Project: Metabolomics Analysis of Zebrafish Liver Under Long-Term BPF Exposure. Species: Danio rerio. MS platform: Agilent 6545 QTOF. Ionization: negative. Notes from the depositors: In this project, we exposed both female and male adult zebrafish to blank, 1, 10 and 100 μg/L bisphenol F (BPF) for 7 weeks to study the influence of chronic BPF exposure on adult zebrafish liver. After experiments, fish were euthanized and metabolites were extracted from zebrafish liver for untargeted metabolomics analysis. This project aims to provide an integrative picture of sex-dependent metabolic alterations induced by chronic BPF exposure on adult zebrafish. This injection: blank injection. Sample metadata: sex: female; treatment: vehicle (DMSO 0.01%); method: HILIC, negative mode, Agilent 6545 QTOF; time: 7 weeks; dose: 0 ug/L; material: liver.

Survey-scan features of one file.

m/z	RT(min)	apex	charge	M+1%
552.8	5.50	5.4e2	-	-
456.8	5.50	5.2e2	-	-
91.0	5.51	2.1e3	-	-
194.9	5.53	1.6e3	-	-
366.1	5.55	6.2e2	-	-
102.1	5.55	5.3e2	-	-
317.0	5.56	1.3e3	-	-
239.0	5.56	6.9e2	-	-
135.0	5.58	3.2e3	-	-
335.0	5.58	6.9e2	-	-
361.0	5.63	5.6e3	1	16
91.0	5.63	2.2e3	-	-
439.0	5.63	1.1e3	-	-
535.0	5.63	5.7e2	-	-
89.0	5.65	2.7e3	-	-
167.0	5.65	2.2e3	-	-
360.0	5.65	1.2e3	-	-
184.1	5.65	5.5e2	-	-
367.1	5.65	5.3e2	-	-
113.0	5.66	8.7e2	-	-
215.1	5.66	5.6e2	-	-
154.0	5.66	4.9e2	-	-
143.0	5.70	8.2e2	-	-
383.1	5.70	6.7e2	-	-
487.1	5.71	4.8e2	-	-
403.0	5.73	1.3e4	1	14
307.0	5.73	1.6e3	-	-
391.1	5.73	1.5e3	-	-
99.0	5.73	1.4e3	-	-
482.0	5.73	7.5e2	-	-
483.0	5.73	5.2e2	-	-
203.1	5.75	1.3e5	1	5
415.1	5.75	2.9e3	-	-
402.0	5.75	2.5e3	-	-
171.0	5.75	1.0e3	-	-
385.0	5.76	8.5e3	1	18
395.1	5.76	1.3e3	-	-
113.0	5.76	7.0e2	-	-
455.0	5.76	5.1e2	-	-
481.0	5.78	3.2e3	-	-
384.0	5.78	2.2e3	-	-
559.0	5.78	1.7e3	1	33
377.0	5.78	1.5e3	-	-
463.0	5.80	1.3e3	-	-
480.0	5.80	8.0e2	-	-
210.0	5.81	5.7e2	-	-
245.0	5.86	4.8e3	1	7
419.0	5.86	4.6e2	-	-
784.2	5.90	4.9e2	-	-
407.0	5.90	4.7e2	-	-
361.0	5.93	7.2e3	1	16
89.0	5.93	3.7e3	-	-
179.1	5.93	3.0e3	-	-
360.0	5.93	1.6e3	-	-
439.0	5.93	1.2e3	1	32
113.0	5.93	1.0e3	-	-
161.0	5.93	9.6e2	-	-
335.9	5.93	9.1e2	-	-
101.0	5.93	8.3e2	-	-
370.9	5.93	4.8e2	-	-
492.9	5.93	4.7e2	-	-
336.9	5.95	4.5e3	-	-
474.8	5.95	2.5e3	1	33
414.9	5.95	2.3e3	-	-
396.9	5.95	1.7e3	1	24
310.9	5.95	1.0e3	-	-
71.0	5.95	9.4e2	-	-
338.9	5.95	5.4e2	-	-
359.1	5.95	5.3e2	-	-
416.9	5.96	6.0e2	-	-
473.8	5.96	5.6e2	-	-
299.0	5.96	4.7e2	-	-
283.3	5.98	9.1e2	-	-
292.9	5.98	6.6e2	-	-
195.1	6.00	1.4e3	-	-
173.0	6.01	1.0e4	1	10
310.1	6.01	8.1e2	-	-
304.0	6.03	8.4e2	-	-
118.1	6.05	1.5e4	1	5
293.0	6.05	9.1e2	-	-
173.0	6.05	9.0e2	-	-
310.1	6.05	6.5e2	-	-
88.0	6.06	1.6e4	1	3
130.1	6.06	1.1e4	1	4
292.0	6.06	8.8e3	1	4
165.0	6.06	2.1e3	-	-
370.0	6.06	6.9e2	-	-
175.0	6.06	6.8e2	-	-
129.0	6.08	1.0e3	-	-
283.3	6.10	9.9e2	-	-
128.0	6.10	7.5e2	-	-
209.0	6.10	7.3e2	-	-
160.1	6.10	7.2e2	-	-
154.9	6.11	1.4e3	-	-
124.0	6.13	2.2e4	-	-
376.0	6.15	1.1e3	-	-
331.0	6.15	7.5e2	-	-
174.0	6.16	2.9e3	-	-
253.0	6.16	9.9e2	-	-
367.1	6.16	5.8e2	-	-
175.0	6.18	1.0e5	1	4
351.1	6.18	4.9e3	1	12
115.0	6.18	1.5e3	-	-
87.0	6.18	1.1e3	-	-
318.1	6.18	8.6e2	-	-
357.0	6.18	6.4e2	-	-
124.0	6.20	1.5e5	1	2
171.0	6.20	7.9e2	-	-
300.0	6.21	7.4e3	1	9
874.1	6.23	5.1e2	-	-
124.0	6.25	1.9e5	1	2
80.0	6.25	3.8e3	-	-
499.1	6.25	8.2e2	-	-
249.0	6.26	1.0e4	1	5
320.1	6.26	1.3e3	-	-
624.1	6.26	5.1e2	-	-
808.1	6.35	7.6e2	-	-
403.6	6.35	6.6e2	-	-
401.9	6.35	4.7e2	-	-
196.0	6.36	1.0e3	-	-
298.0	6.38	1.3e4	1	10
137.9	6.38	7.6e2	-	-
376.0	6.40	2.3e3	1	19
135.9	6.40	1.7e3	-	-
163.0	6.40	6.6e2	-	-
97.0	6.41	9.8e2	-	-
209.0	6.48	9.1e2	-	-
397.0	6.48	9.0e2	-	-
127.1	6.48	7.0e2	-	-
313.0	6.48	4.7e2	-	-
145.1	6.50	2.5e4	1	5
319.0	6.50	9.2e3	1	13
191.0	6.50	1.8e3	-	-
195.1	6.53	1.6e3	-	-
159.0	6.53	4.8e2	-	-
104.0	6.55	6.5e3	-	-
306.1	6.55	5.5e2	-	-
154.1	6.56	1.3e3	-	-
205.0	6.58	8.3e2	-	-
131.0	6.60	3.5e3	-	-
305.0	6.60	2.1e3	-	-
267.1	6.60	1.0e3	-	-
370.9	6.60	7.1e2	-	-
337.1	6.61	4.8e2	-	-
173.0	6.63	1.5e4	1	9
232.9	6.63	3.1e3	1	15
154.9	6.63	2.0e3	-	-
116.9	6.63	4.8e2	-	-
292.9	6.65	1.2e3	-	-
115.1	6.65	5.1e2	-	-
664.1	6.66	7.1e2	-	-
286.1	6.68	2.8e3	-	-
310.9	6.68	1.7e3	-	-
278.0	6.68	9.6e2	-	-
474.8	6.68	9.3e2	1	42
258.9	6.68	4.8e2	-	-
161.0	6.70	1.7e3	-	-
336.9	6.70	1.4e3	-	-
414.9	6.70	7.7e2	-	-
341.1	6.70	6.2e2	-	-
104.0	6.71	1.3e3	-	-
182.0	6.71	5.2e2	-	-
396.9	6.73	6.6e2	-	-
349.0	6.75	6.0e2	-	-
278.9	6.75	4.6e2	-	-
346.1	6.76	2.7e4	1	9
520.0	6.76	5.1e3	1	19
598.0	6.76	2.3e3	1	25
175.0	6.76	1.7e3	-	-
676.0	6.76	5.5e2	-	-
132.0	6.76	5.5e2	-	-
580.0	6.76	4.9e2	-	-
424.0	6.78	6.6e3	1	15
502.0	6.78	2.9e3	1	24
201.0	6.78	6.7e2	-	-
688.2	6.78	5.6e2	-	-
266.9	6.83	7.3e3	1	11
189.0	6.83	4.9e3	-	-
111.0	6.83	4.0e3	-	-
362.9	6.83	1.7e3	1	17
344.9	6.83	1.5e3	-	-
285.0	6.83	1.3e3	-	-
326.9	6.83	1.1e3	-	-
440.9	6.83	7.8e2	-	-
653.1	6.83	5.1e2	-	-
79.0	6.85	2.2e3	-	-
306.1	6.86	6.0e4	1	8
131.1	6.86	8.6e2	-	-
418.1	6.86	6.0e2	-	-
488.2	6.90	1.1e3	-	-
214.0	6.91	4.9e2	-	-
662.1	6.93	3.2e3	1	23
102.1	6.93	2.0e3	-	-
540.1	6.93	9.3e2	-	-
146.0	6.95	7.0e4	1	4
128.0	6.95	1.2e3	-	-
281.0	6.96	9.2e2	-	-
320.0	6.98	5.6e3	1	14
174.0	6.98	4.0e3	-	-
398.0	6.98	9.9e2	-	-
